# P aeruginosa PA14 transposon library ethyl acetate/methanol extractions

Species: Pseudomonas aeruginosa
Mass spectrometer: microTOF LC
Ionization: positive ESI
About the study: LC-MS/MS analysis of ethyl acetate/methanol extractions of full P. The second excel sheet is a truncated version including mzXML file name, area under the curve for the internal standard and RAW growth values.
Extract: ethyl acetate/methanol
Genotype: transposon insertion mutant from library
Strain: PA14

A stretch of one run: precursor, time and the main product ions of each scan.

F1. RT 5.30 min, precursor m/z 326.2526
326.248/100.0
324.232/29.0
172.075/28.7
159.065/22.0
173.082/9.2
198.090/5.2
184.078/4.6
186.090/4.6
185.082/4.2
199.094/2.7
160.075/2.4
190.032/2.4
254.155/2.1
214.124/2.1
168.079/2.0
183.067/1.9
212.105/1.8
225.109/1.8
256.164/1.7
158.060/1.4
163.149/1.2
91.055/1.2

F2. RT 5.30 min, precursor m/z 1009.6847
171.138/100.0
153.127/56.5
189.149/37.3
341.272/15.7
359.278/15.3
135.118/13.6
172.142/12.4
293.123/12.0
239.095/8.0
275.115/4.9
257.101/4.4
129.052/4.3

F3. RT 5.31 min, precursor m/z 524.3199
381.261/100.0
357.193/56.4
211.127/36.3
153.126/18.9
187.055/11.8
169.046/11.1
171.138/10.3
268.728/7.1
245.136/6.4
302.185/5.6
227.093/5.1
305.129/5.1
221.034/4.9
219.030/4.7
130.054/4.5
277.110/4.5
355.162/4.5
358.184/4.5
409.172/4.5
229.144/4.4
85.031/4.2

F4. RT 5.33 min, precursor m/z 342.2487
159.067/100.0
324.230/66.7
172.074/64.3
340.225/37.4
162.055/31.0
224.135/27.5
198.085/26.3
146.060/23.4
153.123/23.4
258.206/23.4
184.104/22.8
214.078/22.8
186.075/21.1
121.099/19.9
174.061/19.9
158.065/19.3
212.103/18.7
325.251/18.1
340.317/18.1
202.089/17.0
102.036/15.8
156.079/15.8

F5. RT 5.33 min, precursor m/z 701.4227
315.101/100.0
409.297/61.4
555.361/32.3
503.249/27.9
410.296/27.6
556.349/23.7
357.190/21.4
333.119/17.5
316.109/15.1
391.270/10.7
179.062/9.8
537.202/9.2
567.238/9.2
697.580/8.9
169.047/8.6
257.070/8.6
211.139/8.0
527.311/8.0
168.034/7.7
263.043/7.7
411.298/7.7
133.066/7.4

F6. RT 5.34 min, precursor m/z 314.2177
314.215/100.0
175.060/39.6
188.072/24.9
312.223/18.9
189.073/17.5
146.060/16.9
186.052/15.2
170.102/10.2
159.080/9.2
185.083/8.6
198.093/8.1
202.080/7.2
148.039/6.7
201.075/6.4
225.036/6.3
199.102/5.8
213.081/5.6
174.053/5.3
176.072/5.3
200.102/5.3
297.330/5.0
172.077/4.9

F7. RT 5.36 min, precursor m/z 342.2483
342.246/100.0
159.067/21.4
172.071/20.8
324.232/15.0
200.104/13.3
186.089/11.0
254.162/8.9
162.050/8.5
202.080/8.5
196.072/6.2
189.085/6.0
230.120/6.0
175.051/5.8
158.061/5.6
228.141/5.2
173.080/5.0
188.073/4.8
255.163/4.8
94.066/4.6
133.052/4.6
198.176/4.6
240.138/4.6

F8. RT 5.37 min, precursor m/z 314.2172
175.065/100.0
188.072/97.8
176.063/52.0
312.222/36.9
202.089/26.2
186.061/24.9
174.057/18.7
177.072/17.3
115.053/16.9
256.132/16.9
296.342/16.9
162.060/15.1
289.112/15.1
189.081/14.7
184.070/14.2
199.065/14.2
146.060/11.6
148.070/11.1
210.096/11.1
228.094/11.1
170.102/10.7
200.062/10.7

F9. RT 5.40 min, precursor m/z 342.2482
159.068/100.0
186.093/64.9
244.135/61.5
172.073/53.9
175.059/48.4
324.237/46.2
147.071/42.9
176.064/41.8
183.905/40.7
325.236/37.4
200.113/36.3
340.220/36.3
254.156/34.1
162.052/30.8
198.085/30.8
214.115/29.7
240.138/29.7
144.041/26.4
146.060/26.4
171.067/26.4
173.082/26.4
240.237/26.4

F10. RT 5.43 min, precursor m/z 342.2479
159.066/100.0
172.073/55.8
324.241/40.8
184.077/35.0
175.064/29.6
173.082/28.2
132.039/19.4
326.260/19.4
170.193/18.9
171.067/18.0
200.123/18.0
123.085/17.5
212.105/17.0
186.085/16.5
188.074/16.0
227.113/16.0
160.077/15.0
240.227/15.0
340.272/14.6
198.090/13.6
284.093/13.1
176.068/12.6

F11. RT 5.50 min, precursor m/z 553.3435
553.338/100.0
357.190/39.3
211.131/35.6
407.275/27.1
358.195/20.7
408.274/9.2
187.060/8.7
383.217/8.7
286.184/7.8
297.242/7.5
449.282/6.8
385.254/5.5
85.028/5.2
213.137/5.2
476.460/5.2
383.080/4.9
451.230/4.8
240.167/4.6
307.137/4.6
111.047/4.4
309.128/4.0
169.047/3.8

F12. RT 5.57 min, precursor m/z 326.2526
184.074/100.0
172.070/52.1
159.067/44.2
190.031/37.6
186.089/36.4
316.285/24.2
100.989/20.6
95.082/19.4
173.077/19.4
246.076/19.4
271.118/18.2
146.029/17.6
189.040/17.0
227.102/17.0
273.133/15.8
185.077/14.5
201.011/14.5
198.102/13.9
324.235/13.3
211.056/12.7
180.061/11.5
221.110/11.5

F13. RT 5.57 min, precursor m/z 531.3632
153.127/100.0
179.145/60.2
161.131/57.2
171.138/41.3
137.132/35.4
95.085/20.8
135.118/20.3
181.156/17.5
111.082/11.5
109.101/11.3
154.132/10.9
180.147/9.6
199.170/9.0
197.152/8.9
107.085/7.3
133.099/5.5
162.137/5.5
123.087/4.8
151.149/4.8
97.064/4.4
85.024/4.3
93.074/4.2

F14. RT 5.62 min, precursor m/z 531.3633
153.126/100.0
181.156/75.4
171.135/55.3
179.146/46.0
137.133/40.3
135.118/36.2
161.128/24.5
199.164/22.7
163.146/21.7
111.114/16.5
95.084/15.0
85.027/14.7
162.132/12.7
154.129/11.9
157.123/10.9
93.071/10.3
155.146/9.8
197.153/9.6
75.047/9.3
121.098/9.0
83.087/8.5
97.063/8.5

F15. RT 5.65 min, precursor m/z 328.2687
326.248/100.0
159.070/27.5
172.071/21.4
185.078/13.2
184.076/13.0
146.024/8.3
132.039/7.8
287.108/7.6
214.086/7.1
227.122/6.9
200.108/6.7
160.069/6.5
168.082/6.5
173.085/6.2
199.073/5.6
288.883/5.4
312.206/5.4
144.064/4.2

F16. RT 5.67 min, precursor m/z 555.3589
409.288/100.0
357.188/61.2
211.128/32.2
410.292/27.1
239.162/18.6
385.218/17.4
212.123/16.0
358.192/15.0
529.623/11.9
553.327/11.2
169.055/9.0
187.051/9.0
270.181/8.1
451.282/8.1
229.148/7.4
462.262/7.4
287.184/7.1
384.202/6.9
313.107/6.7
386.291/6.7
271.198/6.4
419.277/6.4

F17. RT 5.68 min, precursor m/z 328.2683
326.245/100.0
184.077/33.3
185.084/12.8
172.075/9.7
209.079/9.3
128.987/8.1
202.995/7.3
159.067/7.0
227.071/7.0
255.151/7.0
198.090/6.8
249.139/6.6
175.066/5.9
187.087/5.9
204.068/4.8
242.167/4.6
256.160/4.6
173.081/4.2
325.906/4.2

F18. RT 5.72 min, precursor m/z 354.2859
173.082/100.0
186.089/46.2
212.105/30.3
159.063/28.0
172.080/24.3
311.295/22.7
242.152/19.7
352.262/19.7
95.082/17.4
158.084/17.4
158.967/17.4
200.100/15.2

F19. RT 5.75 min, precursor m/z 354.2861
159.067/100.0
352.258/92.5
92.981/82.1
172.081/80.6
187.082/49.2
200.100/49.2
245.091/44.8
285.178/37.3
186.088/35.8
240.137/34.3
298.209/31.3
271.188/29.8

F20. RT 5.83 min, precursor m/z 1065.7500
199.169/100.0
171.136/87.9
181.158/61.1
387.306/58.2
217.179/39.6
293.121/33.7
189.148/30.3
369.300/28.4
153.128/27.7
163.145/24.3
239.089/14.4
201.074/13.4
370.300/13.3
257.101/13.1
388.321/13.0
147.065/12.1
154.132/11.2
200.174/10.9
218.184/9.7
135.118/6.0
275.113/6.0
276.115/5.9

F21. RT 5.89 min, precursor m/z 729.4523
729.444/100.0
685.440/69.5
437.324/59.9
315.100/36.4
584.384/33.8
686.454/23.2
687.442/22.4
438.328/20.6
531.269/16.5
583.386/14.0
532.298/12.5
419.226/11.8
314.203/10.3
315.209/9.6
229.067/8.8
494.280/8.1
384.378/7.7
475.306/7.7
519.246/7.7
561.513/7.7
316.096/7.0
385.203/7.0

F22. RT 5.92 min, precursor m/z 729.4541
315.102/100.0
685.430/74.0
437.327/72.3
686.435/40.7
531.272/34.4
583.385/29.1
438.323/23.2
316.104/17.9
532.278/16.8
385.221/16.5
619.631/12.6
452.123/11.9
559.336/11.9
687.455/11.9
335.132/11.2
240.160/9.1
503.248/9.1
184.095/8.8
584.391/8.8
169.038/8.4
333.111/8.1
199.172/7.4

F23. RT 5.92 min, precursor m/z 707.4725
199.169/100.0
181.156/74.9
163.147/64.5
217.175/18.5
209.193/17.0
182.166/15.3
115.073/13.6
147.065/13.0
275.121/13.0
153.051/12.9
227.193/10.2
200.163/9.5
171.140/7.9
107.086/7.8
153.128/7.6
129.058/7.4
293.127/7.4
85.022/7.2
109.034/6.6
171.058/6.6
197.081/6.2
300.017/6.2

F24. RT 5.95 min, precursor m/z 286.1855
175.062/100.0
186.055/62.9
187.061/29.9
146.060/22.9
172.077/14.7
188.074/12.5
130.032/9.9
183.067/7.5
156.078/6.7
160.045/6.7
176.055/6.7
200.068/6.5
131.074/6.3
174.056/6.3
115.059/6.0
147.061/6.0
255.050/5.8
198.085/5.1
197.081/4.8
265.934/4.8

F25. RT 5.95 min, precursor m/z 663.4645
495.265/100.0
551.328/66.8
439.203/60.0
383.140/39.6
607.386/27.2
496.256/24.3
384.152/18.3
553.355/18.3
552.323/17.4
307.097/12.3
608.400/12.3
521.406/11.5
313.254/11.1
357.134/10.2
327.090/9.8
440.194/9.8
519.274/9.8
201.056/9.4
198.049/8.1
497.274/8.1
363.153/6.8
551.046/5.5

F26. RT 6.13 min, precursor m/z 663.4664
495.268/100.0
551.331/89.1
439.206/75.7
607.394/48.3
383.150/31.2
496.272/24.9
552.336/24.0
608.392/18.4
262.092/10.6
286.861/10.3
365.350/9.7
384.154/9.7
303.140/9.3
497.275/9.3
327.074/8.4
610.386/8.4
419.227/8.1
251.046/7.5
307.109/5.9
308.098/5.9
535.496/5.9
660.291/5.0

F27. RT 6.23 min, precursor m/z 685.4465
353.206/100.0
497.319/100.0
553.341/100.0
440.194/88.5
609.408/84.6
552.322/80.8

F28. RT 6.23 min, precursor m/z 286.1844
175.060/100.0
186.057/90.6
146.058/25.5
174.048/21.6
200.073/21.6
187.062/19.1
172.069/18.6
159.063/15.7
244.142/15.7
190.087/14.2
188.075/13.2
203.095/12.7
240.177/12.7
213.099/12.3
160.078/11.8
284.200/11.8
132.083/10.8
201.075/10.8
148.046/10.3
175.126/10.3
176.063/10.3
272.197/10.3

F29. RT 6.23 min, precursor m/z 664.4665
495.263/100.0
551.329/56.4
383.135/40.8
439.201/37.1
552.327/35.7
496.264/33.3
607.399/16.8
327.079/16.6
553.335/10.4
307.114/8.8
440.212/8.6
608.391/8.0
384.140/7.3
147.117/7.1
546.405/6.5
495.968/6.3
373.336/6.0
497.260/6.0
553.111/6.0
328.058/5.2
161.144/4.8
385.128/4.8

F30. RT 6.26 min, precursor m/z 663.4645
495.260/100.0
496.264/97.0
551.327/77.5
383.140/54.3
439.204/44.4
607.387/42.9
552.326/41.2
440.199/18.9
608.392/17.7
663.456/16.2
384.137/15.1
307.104/14.6
553.325/10.1
660.306/10.1
363.156/9.1
441.211/9.1
305.006/8.6
356.291/8.6
286.180/8.3
632.694/7.8
661.445/7.3
251.043/6.6
